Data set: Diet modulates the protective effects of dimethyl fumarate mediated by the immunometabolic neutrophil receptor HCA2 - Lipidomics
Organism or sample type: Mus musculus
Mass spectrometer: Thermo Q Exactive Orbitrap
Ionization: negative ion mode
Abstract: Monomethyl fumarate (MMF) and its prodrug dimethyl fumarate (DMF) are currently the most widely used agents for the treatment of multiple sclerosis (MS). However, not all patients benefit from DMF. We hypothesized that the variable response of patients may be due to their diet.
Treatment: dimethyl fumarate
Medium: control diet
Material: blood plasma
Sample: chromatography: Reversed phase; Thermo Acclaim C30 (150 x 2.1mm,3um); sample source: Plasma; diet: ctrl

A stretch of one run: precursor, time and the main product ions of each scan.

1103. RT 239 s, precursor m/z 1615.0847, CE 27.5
508.3411	100
283.2645	65
224.0697	5

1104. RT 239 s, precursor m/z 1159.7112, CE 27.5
508.3409	13
283.2650	18
112.9872	100
91.9760	16

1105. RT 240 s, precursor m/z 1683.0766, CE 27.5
1448.3925	16
567.3094	13
509.3440	45
508.3414	100
284.2676	24
283.2642	72
247.5803	11
143.4398	7
138.7762	8
132.3505	8
124.4603	8

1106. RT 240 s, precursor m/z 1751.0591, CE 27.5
1305.6766	89
1007.5088	82
987.5913	79
930.6942	88
634.1505	76
508.3399	88
397.0858	61
386.6978	65
379.7180	63
372.5748	63
372.3381	62
344.2808	57
311.6205	59
283.2643	100
276.1338	57
224.6807	49
148.0534	43
130.7318	43

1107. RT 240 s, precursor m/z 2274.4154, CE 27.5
508.3427	100
442.0309	18
322.7904	20
306.6429	18
283.2640	53
209.7852	16
182.5357	12
180.9764	14
174.6078	14
172.6875	12

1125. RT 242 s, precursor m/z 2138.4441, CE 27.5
509.3459	12
508.3413	100
284.2675	4
283.2644	56
224.0701	5

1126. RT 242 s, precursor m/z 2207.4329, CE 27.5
1803.0579	10
509.3451	13
508.3416	100
442.8448	7
412.5898	6
391.4346	7
283.2644	63
272.2141	7

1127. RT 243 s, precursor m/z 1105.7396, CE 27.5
865.1891	22
508.3418	90
283.2640	100
247.8629	19
123.0993	16
105.1118	16
100.0721	17
91.9779	79
91.9714	30
84.9104	16

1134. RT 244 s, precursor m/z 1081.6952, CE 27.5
933.9410	14
805.4977	15
740.1727	19
508.3420	100
503.0329	17
363.8149	14
283.2642	85
91.9750	36
89.9461	15

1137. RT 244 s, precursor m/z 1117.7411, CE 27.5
534.3561	74
508.3396	79
309.2803	100
283.2643	52
224.0696	15
144.9889	14
91.9745	35

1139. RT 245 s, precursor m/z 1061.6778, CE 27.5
757.1140	9
538.3134	42
396.9655	9
283.2646	100
153.1978	7
95.1125	7
91.9794	16
91.9732	34

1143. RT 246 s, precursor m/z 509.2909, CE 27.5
284.2679	100
283.2645	42
225.0733	5
224.0700	10

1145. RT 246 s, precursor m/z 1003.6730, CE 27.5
480.3099	50
283.2642	100
196.0388	8
91.9759	14

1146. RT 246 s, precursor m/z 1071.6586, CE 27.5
480.3095	100
283.2641	88
244.8800	9
211.8578	7
196.0395	11
122.0221	7
91.9742	65

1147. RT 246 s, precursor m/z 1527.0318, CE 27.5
1178.6210	16
1161.2797	16
480.3081	61
451.0117	18
439.9209	15
416.1887	14
407.8696	15
343.9973	17
283.2640	100

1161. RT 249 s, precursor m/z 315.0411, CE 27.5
315.0418	100
289.0630	3
271.0518	11
248.7450	2
227.0634	2
134.1405	2
94.9078	2
91.9749	4

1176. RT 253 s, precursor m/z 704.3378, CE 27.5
379.8816	33
373.2611	27
345.9161	28
276.2105	33
112.9872	57
91.9748	100
81.0379	26

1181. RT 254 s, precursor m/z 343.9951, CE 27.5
343.9961	58
300.0049	100
256.0157	46
245.9948	12
227.9846	27
212.0271	9
158.9633	8
113.0269	7
103.9216	19
91.9771	12

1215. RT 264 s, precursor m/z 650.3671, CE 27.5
554.9327	44
507.1025	34
344.8875	38
290.9812	35
215.9942	32
192.0201	35
177.8535	37
168.1384	38
121.0927	31
112.9875	61
91.9771	100
91.9715	43
89.0951	31
82.1035	32

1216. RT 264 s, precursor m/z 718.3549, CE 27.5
440.4366	44
394.3348	46
341.1169	49
290.3504	46
261.8586	41
160.8203	44
112.9869	100
106.9672	41
91.9763	55

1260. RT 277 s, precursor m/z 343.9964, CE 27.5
343.9951	62
300.0049	100
274.0259	13
256.0151	44
245.9952	16
212.0262	10
158.9635	14
103.9208	13
91.9778	17
91.9723	12

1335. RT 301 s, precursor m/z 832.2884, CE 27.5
652.6086	23
533.7903	18
380.8661	21
344.7721	16
343.9954	100
300.0048	46
228.0334	16
108.0385	20
91.9753	56

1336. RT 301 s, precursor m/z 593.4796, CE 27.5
593.4802	100
587.4384	12
465.3031	14
408.9781	12
315.2559	53
312.0383	13
91.9785	20
91.9730	24

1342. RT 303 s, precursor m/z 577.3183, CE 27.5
465.3049	100
96.9613	7
91.9763	8

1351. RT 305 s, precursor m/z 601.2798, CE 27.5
533.2921	6
465.3049	100
91.9785	5
91.9731	7

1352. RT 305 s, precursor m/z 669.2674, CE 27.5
656.3800	4
615.9276	4
547.0168	4
533.2931	5
465.3046	100
91.9777	8
91.9723	7

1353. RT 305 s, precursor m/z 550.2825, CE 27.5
550.2828	21
465.3048	100
96.9612	7
91.9789	5
91.9726	6
61.9884	4

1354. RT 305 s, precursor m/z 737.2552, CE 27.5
533.2925	22
465.3043	100
112.9870	5
91.9726	4

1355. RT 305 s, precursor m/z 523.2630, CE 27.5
523.2655	23
465.3042	100
465.2357	5
96.9611	6
91.9744	10

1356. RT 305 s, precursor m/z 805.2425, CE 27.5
762.9840	8
533.2925	21
465.3044	100
169.9528	7
112.9873	12
91.9768	30

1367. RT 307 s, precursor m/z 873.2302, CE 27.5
848.3692	23
608.1710	21
560.5276	19
533.2923	62
465.3057	100
406.2043	22
269.7995	20
165.1059	18
91.9756	25
77.9731	18

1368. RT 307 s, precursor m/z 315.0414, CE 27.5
315.0419	100
289.0629	4
271.0521	11
234.8185	4
94.0825	3
91.9768	3

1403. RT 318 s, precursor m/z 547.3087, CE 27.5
479.3205	100
96.9615	6

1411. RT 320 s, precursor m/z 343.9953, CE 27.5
343.9955	73
328.1112	11
300.0053	100
256.0165	44
245.9947	15
227.9852	18
212.0262	15
160.8692	8
158.9632	16
104.9298	11
103.9221	17
91.9750	16
68.0957	9
64.9924	9

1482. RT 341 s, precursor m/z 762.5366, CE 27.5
762.5347	100
438.7879	7
262.1125	7
217.1990	8
129.0437	8
124.0992	10
91.9770	25

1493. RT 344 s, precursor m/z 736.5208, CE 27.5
736.5199	100
91.9738	1
81.8395	5
81.8341	1

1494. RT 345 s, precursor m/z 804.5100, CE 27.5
736.5199	100
91.9745	12

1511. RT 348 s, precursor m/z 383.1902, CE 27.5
383.1901	100
371.1886	6
353.1785	3
339.2007	4
117.9382	2
116.9301	45
115.9222	8
100.9347	3
99.9269	18

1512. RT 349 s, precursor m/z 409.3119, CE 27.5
409.3117	100
404.4595	1
266.0480	1
148.8804	1
91.9769	2
91.9721	1
53.0058	1

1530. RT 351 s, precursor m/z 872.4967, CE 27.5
736.5197	95
454.8098	43
336.1044	40
254.1914	40
193.1090	44
104.9762	36
91.9763	100
76.9533	34
76.0978	35

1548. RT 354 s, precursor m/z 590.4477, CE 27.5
590.4462	100
365.3428	29
336.2225	11
158.0379	4
145.1509	3
91.9771	11
91.9719	7

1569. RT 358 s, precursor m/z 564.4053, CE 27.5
564.4051	10
339.3268	100
339.2852	5
224.0699	10
91.9776	9

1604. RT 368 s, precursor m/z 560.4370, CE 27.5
560.4353	100
229.3331	3
128.3065	2
123.6919	2
100.8898	2
91.9762	8
80.3662	2
62.2729	5

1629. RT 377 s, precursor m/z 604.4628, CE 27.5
604.4626	100
392.2467	3
350.2374	9
289.6837	1
91.9768	3

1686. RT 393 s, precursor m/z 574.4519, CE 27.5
574.4518	100
552.0135	1
264.2406	1
200.7998	1
91.9777	2

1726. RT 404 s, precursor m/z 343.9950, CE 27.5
343.9963	97
300.0039	100
256.0157	60
227.9849	19
103.9218	22
91.9777	20
64.0413	11
58.0307	12
56.9887	11

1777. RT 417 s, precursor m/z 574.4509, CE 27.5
574.4514	100
472.4542	4
224.7987	3
205.8065	4
102.9922	4
91.9750	11
70.9683	3

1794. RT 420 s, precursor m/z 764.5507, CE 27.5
764.5514	100
334.8458	1
303.2348	3
279.2333	32
277.2177	14
168.0447	2
123.8566	1
99.9614	2
91.9790	3
91.9731	3
84.9543	6

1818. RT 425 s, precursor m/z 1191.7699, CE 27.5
1070.1455	26
1057.3680	25
969.6089	46
956.0143	23
915.6023	59
890.5278	21
804.6320	21
751.4491	32
697.4424	26
607.4061	48
533.2825	41
514.6910	22
277.1815	44
221.1552	46
91.9729	100

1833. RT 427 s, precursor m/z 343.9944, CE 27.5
343.9965	56
300.0061	100
256.0158	52
152.0355	13
103.9216	19
91.9772	45
82.9109	13
62.8924	11

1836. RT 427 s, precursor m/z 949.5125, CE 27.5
739.8811	5
567.8475	4
526.8923	5
467.1636	5
414.1429	5
180.9742	12
112.9872	100
91.9783	10
91.9724	10
78.0441	5
